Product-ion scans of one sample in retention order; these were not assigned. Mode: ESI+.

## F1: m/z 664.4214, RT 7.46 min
mz 664.4233 intens 100;
mz 661.4670 intens 4;
mz 628.9111 intens 4;
mz 628.4141 intens 7;
mz 131.0760 intens 5;
mz 117.0948 intens 7

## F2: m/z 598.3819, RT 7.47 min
mz 598.3831 intens 100;
mz 563.3814 intens 3;
mz 562.8704 intens 4;
mz 562.3715 intens 16;
mz 462.2732 intens 2;
mz 131.0737 intens 3

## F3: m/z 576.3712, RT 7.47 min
mz 576.3696 intens 100;
mz 573.3680 intens 6;
mz 540.8638 intens 15;
mz 540.3564 intens 10

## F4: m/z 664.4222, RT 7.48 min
mz 664.4241 intens 100;
mz 661.4412 intens 4;
mz 628.9147 intens 5;
mz 175.1358 intens 4;
mz 117.0940 intens 4

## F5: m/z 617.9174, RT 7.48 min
mz 615.4070 intens 53;
mz 614.4189 intens 44;
mz 591.3974 intens 57;
mz 584.8856 intens 63;
mz 584.3936 intens 100;
mz 131.0714 intens 47;
mz 117.0952 intens 94

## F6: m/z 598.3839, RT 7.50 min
mz 598.3818 intens 100;
mz 569.8931 intens 2;
mz 569.3910 intens 1;
mz 562.3775 intens 3;
mz 462.2654 intens 2;
mz 233.1781 intens 3;
mz 131.0746 intens 3;
mz 117.0947 intens 2;
mz 115.0806 intens 1;
mz 103.0431 intens 1

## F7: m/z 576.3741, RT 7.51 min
mz 576.3698 intens 100;
mz 573.3483 intens 2;
mz 540.8643 intens 3;
mz 540.3580 intens 5;
mz 491.2903 intens 2;
mz 233.1756 intens 2;
mz 117.0938 intens 3

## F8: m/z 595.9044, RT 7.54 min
mz 569.8853 intens 88;
mz 569.3862 intens 94;
mz 535.3176 intens 50;
mz 419.2363 intens 56;
mz 175.1346 intens 69;
mz 157.1267 intens 55;
mz 131.0721 intens 65;
mz 117.0960 intens 100;
mz 108.0908 intens 42

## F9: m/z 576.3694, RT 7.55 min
mz 576.3714 intens 100;
mz 549.3272 intens 2;
mz 547.3620 intens 2;
mz 543.3204 intens 2;
mz 540.3519 intens 2;
mz 433.2426 intens 3;
mz 299.1598 intens 2;
mz 276.0704 intens 2;
mz 157.1127 intens 2;
mz 117.0951 intens 3;
mz 103.0402 intens 2;
mz 99.0870 intens 2

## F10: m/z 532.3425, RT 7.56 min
mz 532.3475 intens 100;
mz 497.3407 intens 11;
mz 496.8356 intens 27;
mz 496.3345 intens 42;
mz 460.3353 intens 6

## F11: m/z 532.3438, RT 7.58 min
mz 532.3427 intens 100;
mz 496.8305 intens 30;
mz 496.3328 intens 42

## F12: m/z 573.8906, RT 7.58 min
mz 547.8735 intens 62;
mz 547.3738 intens 77;
mz 276.0670 intens 80;
mz 175.1352 intens 71;
mz 133.0880 intens 100;
mz 117.0954 intens 67;
mz 103.0424 intens 70

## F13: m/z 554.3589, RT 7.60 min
mz 554.3555 intens 100;
mz 525.3555 intens 6;
mz 389.2202 intens 5;
mz 175.1381 intens 5

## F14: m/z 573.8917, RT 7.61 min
mz 177.1116 intens 81;
mz 133.0905 intens 100

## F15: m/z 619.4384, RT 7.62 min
mz 619.4407 intens 100;
mz 584.3907 intens 5;
mz 131.0732 intens 5;
mz 103.0804 intens 5

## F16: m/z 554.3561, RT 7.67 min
mz 554.3557 intens 100;
mz 525.8582 intens 6;
mz 525.3495 intens 12

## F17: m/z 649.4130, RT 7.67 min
mz 649.4167 intens 100;
mz 647.4719 intens 4;
mz 647.3943 intens 6;
mz 613.9020 intens 6;
mz 613.4047 intens 4;
mz 131.0717 intens 5

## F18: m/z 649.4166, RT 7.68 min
mz 649.4163 intens 100;
mz 647.4666 intens 4;
mz 647.4367 intens 3;
mz 646.4032 intens 3;
mz 620.4058 intens 4;
mz 613.9089 intens 5;
mz 613.4058 intens 7;
mz 175.1395 intens 6;
mz 131.0747 intens 6;
mz 117.0950 intens 7

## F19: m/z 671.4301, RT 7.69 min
mz 671.4313 intens 100;
mz 643.4309 intens 3;
mz 635.9180 intens 3;
mz 635.4117 intens 2;
mz 391.1939 intens 2;
mz 348.2867 intens 2;
mz 175.1378 intens 3;
mz 157.1240 intens 2;
mz 152.0767 intens 2;
mz 117.0934 intens 4;
mz 87.0469 intens 3

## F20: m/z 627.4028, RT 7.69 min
mz 627.4038 intens 100;
mz 624.3923 intens 2;
mz 598.3982 intens 2;
mz 591.8937 intens 7;
mz 591.3946 intens 6;
mz 361.1911 intens 3;
mz 233.1835 intens 2;
mz 176.1387 intens 3;
mz 175.1353 intens 4;
mz 131.0727 intens 3;
mz 117.0951 intens 5

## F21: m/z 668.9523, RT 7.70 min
mz 665.9430 intens 30;
mz 665.4426 intens 100;
mz 642.4290 intens 28;
mz 635.4019 intens 33;
mz 449.2354 intens 59;
mz 117.0937 intens 60

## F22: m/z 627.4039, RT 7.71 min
mz 627.4047 intens 100;
mz 598.8530 intens 1;
mz 598.4013 intens 3;
mz 593.3457 intens 1;
mz 591.3902 intens 2;
mz 419.2277 intens 2;
mz 175.1371 intens 3;
mz 131.0749 intens 2;
mz 117.0967 intens 3;
mz 103.0449 intens 1

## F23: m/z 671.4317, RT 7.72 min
mz 671.4294 intens 100;
mz 635.3990 intens 3;
mz 447.2958 intens 3;
mz 429.2823 intens 3;
mz 391.1950 intens 2;
mz 175.1378 intens 6;
mz 131.0772 intens 3;
mz 117.0947 intens 4;
mz 103.0399 intens 2

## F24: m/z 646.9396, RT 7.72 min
mz 645.3770 intens 36;
mz 644.4152 intens 38;
mz 643.9348 intens 37;
mz 643.4343 intens 65;
mz 463.2533 intens 48;
mz 389.2480 intens 52;
mz 347.1700 intens 50;
mz 118.0953 intens 50;
mz 117.0960 intens 100

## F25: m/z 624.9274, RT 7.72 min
mz 623.0200 intens 21;
mz 622.0316 intens 100;
mz 621.4216 intens 22;
mz 598.9023 intens 18;
mz 598.4106 intens 13;
mz 593.3568 intens 15;
mz 591.3922 intens 22;
mz 419.2210 intens 13;
mz 175.1346 intens 43;
mz 165.0944 intens 14;
mz 157.1255 intens 11;
mz 147.0707 intens 12;
mz 117.0948 intens 30;
mz 103.0412 intens 15

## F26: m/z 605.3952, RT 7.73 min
mz 605.3911 intens 100;
mz 603.3831 intens 3;
mz 576.3887 intens 3;
mz 569.8806 intens 2;
mz 569.3851 intens 4;
mz 131.0730 intens 4;
mz 117.0949 intens 4

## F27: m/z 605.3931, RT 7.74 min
mz 605.3896 intens 100;
mz 602.7245 intens 2;
mz 576.3922 intens 3;
mz 569.8855 intens 2;
mz 175.1398 intens 3;
mz 165.0956 intens 5;
mz 117.0943 intens 3;
mz 108.0911 intens 2;
mz 103.0435 intens 2;
mz 87.0481 intens 2

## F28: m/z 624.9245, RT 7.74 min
mz 623.0251 intens 15;
mz 622.0311 intens 100;
mz 621.4216 intens 23;
mz 598.3997 intens 21;
mz 593.3583 intens 19;
mz 477.2640 intens 26;
mz 447.2948 intens 14;
mz 419.2284 intens 17;
mz 389.2542 intens 16;
mz 361.1843 intens 18;
mz 233.1791 intens 14;
mz 175.1371 intens 41;
mz 157.1089 intens 18;
mz 117.0936 intens 24

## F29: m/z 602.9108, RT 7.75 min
mz 601.3685 intens 44;
mz 599.8890 intens 43;
mz 576.8749 intens 35;
mz 576.3859 intens 65;
mz 433.2365 intens 46;
mz 186.1304 intens 56;
mz 175.1380 intens 71;
mz 165.0952 intens 100;
mz 117.0948 intens 72;
mz 87.0478 intens 35

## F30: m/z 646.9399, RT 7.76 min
mz 643.9305 intens 55;
mz 643.4312 intens 100;
mz 471.3823 intens 98;
mz 389.2545 intens 63;
mz 233.1790 intens 50;
mz 175.1348 intens 48;
mz 157.1265 intens 56;
mz 117.0941 intens 55

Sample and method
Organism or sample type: Mus musculus
Instrument: impact
Study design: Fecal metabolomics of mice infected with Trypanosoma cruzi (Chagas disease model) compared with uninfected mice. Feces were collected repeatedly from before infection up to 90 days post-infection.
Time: day 14 post-infection
Extract: 50% methanol
Infection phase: post
Material: feces
Latitude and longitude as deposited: 32.84 N, 117.26 W
Treatment: Trypanosoma cruzi infection (CL+Luc)
Method: LC-MS C18 positive ESI, maXis Impact
Health: Chagas disease (infected)
